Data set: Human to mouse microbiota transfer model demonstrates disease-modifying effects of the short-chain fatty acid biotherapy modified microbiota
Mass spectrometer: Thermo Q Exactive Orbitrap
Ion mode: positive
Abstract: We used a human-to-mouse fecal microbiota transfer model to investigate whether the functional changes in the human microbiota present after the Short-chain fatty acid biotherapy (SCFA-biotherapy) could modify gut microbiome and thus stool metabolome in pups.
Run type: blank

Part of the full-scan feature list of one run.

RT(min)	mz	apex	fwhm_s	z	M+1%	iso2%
14.52	453.240	9.2e4	12	-	-	-
14.52	340.693	8.2e4	12	-	-	-
14.52	188.092	7.6e4	13	-	-	-
14.54	482.816	1.3e5	22	-	-	-
14.54	203.107	1.1e5	30	-	-	-
14.54	228.233	1.1e5	10	-	-	-
14.54	130.134	1.0e5	15	-	-	-
14.54	679.452	8.6e4	9	-	-	-
14.54	118.050	8.4e4	10	-	-	-
14.54	357.284	7.9e4	12	-	-	-
14.54	228.134	7.7e4	9	-	-	-
14.56	102.034	1.0e5	7	-	-	-
14.56	146.172	9.8e4	10	-	-	-
14.56	219.142	9.6e4	11	-	-	-
14.56	199.110	8.2e4	21	-	-	-
14.56	129.114	7.6e4	9	-	-	-
14.57	112.051	7.8e4	18	-	-	-
14.57	110.060	7.6e4	20	-	-	-
14.59	183.066	1.2e5	144	-	-	-
14.59	233.916	1.2e5	39	-	-	-
14.59	210.113	1.1e5	19	-	-	-
14.59	149.118	8.4e4	16	-	-	-
14.59	121.966	7.6e4	11	-	-	-
14.60	284.928	1.3e5	62	-	-	-
14.60	304.938	1.1e5	44	-	-	-
14.60	121.973	9.7e4	36	-	-	-
14.60	252.109	8.8e4	7	-	-	-
14.62	434.814	1.6e5	72	-	-	-
14.62	355.189	1.2e5	21	-	-	-
14.62	280.165	9.8e4	11	-	-	-
14.62	303.903	9.6e4	5	-	-	-
14.64	212.129	1.9e5	6	-	-	-
14.64	458.830	1.8e5	49	-	-	-
14.64	226.119	1.3e5	126	-	-	-
14.64	564.792	1.1e5	55	-	-	-
14.64	270.182	1.0e5	15	-	-	-
14.64	165.103	9.8e4	15	-	-	-
14.64	175.139	8.6e4	7	-	-	-
14.64	129.055	8.5e4	11	-	-	-
14.64	226.108	7.7e4	23	-	-	-
14.65	100.112	1.7e5	47	-	-	-
14.65	368.842	1.2e5	41	-	-	-
14.65	196.082	9.0e4	36	-	-	-
14.65	228.134	8.6e4	13	-	-	-
14.65	540.779	8.4e4	21	-	-	-
14.65	248.165	7.8e4	10	-	-	-
14.67	120.102	1.3e5	39	-	-	-
14.67	284.198	9.8e4	23	-	-	-
14.68	293.162	1.0e5	24	-	-	-
14.68	278.124	9.9e4	9	-	-	-
14.68	342.137	9.4e4	34	-	-	-
14.68	148.040	9.0e4	11	-	-	-
14.68	104.107	8.9e4	22	-	-	-
14.68	498.822	8.4e4	14	-	-	-
14.70	90.055	2.6e5	102	-	-	-
14.70	326.884	2.2e5	61	-	-	-
14.70	340.192	2.0e5	8	-	-	-
14.70	146.093	1.7e5	51	-	-	-
14.70	197.009	1.4e5	98	-	-	-
14.70	453.410	1.3e5	12	-	-	-
14.70	238.109	1.1e5	13	-	-	-
14.70	240.144	1.0e5	98	-	-	-
14.70	125.071	9.3e4	50	-	-	-
14.70	222.124	8.3e4	9	-	-	-
14.70	350.899	7.4e4	18	-	-	-
14.72	452.359	1.5e5	65	-	-	-
14.72	215.176	8.2e4	5	-	-	-
14.72	261.947	8.0e4	12	-	-	-
14.72	348.258	7.9e4	10	-	-	-
14.73	345.145	2.1e5	115	-	-	-
14.73	252.108	1.0e5	18	-	-	-
14.73	454.382	9.2e4	24	-	-	-
14.73	398.325	9.2e4	11	-	-	-
14.73	256.082	7.4e4	13	-	-	-
14.75	172.097	1.8e5	11	-	-	-
14.75	233.140	1.5e5	44	-	-	-
14.75	234.097	1.1e5	40	-	-	-
14.75	228.207	9.1e4	41	-	-	-
14.75	211.119	8.6e4	15	-	-	-
14.75	224.186	8.0e4	19	-	-	-
14.75	127.087	7.8e4	11	-	-	-
14.75	370.234	7.5e4	10	-	-	-
14.76	212.112	1.7e5	13	-	-	-
14.76	212.068	1.6e5	26	-	-	-
14.76	188.092	8.3e4	8	-	-	-
14.76	390.831	8.0e4	11	-	-	-
14.78	123.007	1.2e5	45	-	-	-
14.78	142.123	1.1e5	40	-	-	-
14.78	278.174	1.0e5	7	-	-	-
14.78	212.139	9.8e4	24	-	-	-
14.78	418.848	9.6e4	9	-	-	-
14.78	212.015	7.4e4	21	-	-	-
14.80	100.112	1.8e5	12	-	-	-
14.80	106.972	9.2e4	14	-	-	-
14.80	261.122	7.5e4	7	-	-	-
14.81	302.869	1.5e5	49	-	-	-
14.81	154.948	9.8e4	50	-	-	-
14.81	294.219	9.5e4	42	-	-	-
14.81	304.902	8.0e4	24	-	-	-
14.83	416.239	8.1e4	16	-	-	-
14.83	158.118	8.1e4	11	-	-	-
14.84	212.129	2.0e5	12	-	-	-
14.84	212.057	1.9e5	7	-	-	-
14.84	340.328	1.8e5	17	-	-	-
14.84	340.182	1.5e5	8	-	-	-
14.84	148.061	1.1e5	62	-	-	-
14.84	173.081	7.8e4	9	-	-	-
14.84	228.233	7.7e4	8	-	-	-
14.84	227.938	7.6e4	15	-	-	-
14.86	220.920	2.3e5	50	-	-	-
14.86	260.912	2.3e5	56	-	-	-
14.86	342.266	1.2e5	22	-	-	-
14.86	482.816	1.0e5	17	-	-	-
14.86	139.024	8.2e4	28	-	-	-
14.88	682.520	1.1e5	9	-	-	-
14.88	195.975	1.1e5	56	-	-	-
14.88	294.206	8.2e4	26	-	-	-
14.88	176.092	7.7e4	7	-	-	-
14.88	240.133	7.5e4	15	-	-	-
14.88	270.182	7.4e4	10	-	-	-
14.89	280.165	1.1e5	33	-	-	-
14.89	149.118	8.7e4	23	-	-	-
14.89	278.124	8.1e4	8	-	-	-
14.89	228.935	7.7e4	10	-	-	-
14.89	362.242	7.5e4	13	-	-	-
14.91	291.164	8.6e4	11	-	-	-
14.91	215.176	8.4e4	12	-	-	-
14.91	211.181	8.3e4	16	-	-	-
14.91	105.074	7.9e4	25	-	-	-
14.91	227.199	7.8e4	6	-	-	-
14.92	268.191	8.5e4	11	-	-	-
14.94	138.055	1.0e5	21	-	-	-
14.94	348.258	7.5e4	8	-	-	-
14.96	211.145	1.2e5	21	-	-	-
14.96	128.950	9.7e4	7	-	-	-
14.96	398.325	9.1e4	6	-	-	-
14.96	307.214	8.0e4	5	-	-	-
14.97	213.208	1.0e5	20	-	-	-
14.97	256.118	8.2e4	10	-	-	-
14.97	350.840	7.4e4	10	-	-	-
14.99	210.113	1.1e5	17	-	-	-
14.99	173.129	9.2e4	10	-	-	-
14.99	679.452	9.0e4	17	-	-	-
14.99	193.134	8.8e4	24	-	-	-
15.00	342.858	1.2e5	50	-	-	-
15.00	379.237	1.0e5	8	-	-	-
15.00	115.087	8.2e4	11	-	-	-
15.00	256.082	8.1e4	18	-	-	-
15.00	216.124	8.1e4	20	-	-	-
15.02	212.057	1.3e5	7	-	-	-
15.02	414.849	1.1e5	15	-	-	-
15.02	168.114	9.3e4	21	-	-	-
15.02	168.078	8.1e4	14	-	-	-
15.02	171.121	7.6e4	21	-	-	-
15.04	188.104	1.7e5	80	-	-	-
15.04	300.904	9.3e4	30	-	-	-
15.04	184.145	8.0e4	11	-	-	-
15.04	646.740	7.6e4	13	-	-	-
15.05	290.885	1.8e5	39	-	-	-
15.05	284.198	9.5e4	12	-	-	-
15.05	227.140	8.7e4	18	-	-	-
15.05	206.103	7.8e4	17	-	-	-
15.07	212.176	1.5e5	7	-	-	-
15.08	218.187	8.8e4	11	-	-	-
15.10	340.204	1.6e5	33	-	-	-
15.10	143.011	9.2e4	40	-	-	-
15.10	396.874	8.2e4	20	-	-	-
15.12	268.117	2.6e5	118	-	-	-
15.12	355.189	9.6e4	16	-	-	-
15.12	702.496	8.5e4	22	-	-	-
15.12	230.223	8.1e4	18	-	-	-
15.12	263.911	7.9e4	11	-	-	-
15.13	474.804	1.1e5	55	-	-	-
15.15	462.351	1.3e5	14	-	-	-
15.15	179.107	1.1e5	33	-	-	-
15.15	212.014	8.0e4	11	-	-	-
15.15	246.098	7.6e4	11	-	-	-
15.18	238.109	1.6e5	31	-	-	-
15.18	102.034	1.4e5	20	-	-	-
15.18	155.982	1.3e5	90	-	-	-
15.18	313.176	1.1e5	52	-	-	-
15.18	307.214	8.9e4	12	-	-	-
15.18	144.922	8.4e4	7	-	-	-
15.20	212.062	1.7e5	13	-	-	-
15.20	191.093	1.1e5	61	-	-	-
15.20	350.840	1.0e5	7	-	-	-
15.20	294.219	8.0e4	12	-	-	-
15.20	156.114	7.5e4	16	-	-	-
15.21	416.240	1.1e5	12	-	-	-
15.21	679.572	9.0e4	15	-	-	-
15.21	149.118	8.6e4	39	-	-	-
15.21	255.190	8.1e4	17	-	-	-
15.21	496.796	7.4e4	11	-	-	-
15.23	390.830	2.1e5	35	-	-	-
15.23	212.123	1.3e5	10	-	-	-
15.23	252.108	9.4e4	15	-	-	-
15.23	271.061	9.2e4	70	-	-	-
15.23	228.233	9.1e4	12	-	-	-
15.23	340.095	8.5e4	11	-	-	-
15.23	128.949	8.4e4	25	-	-	-
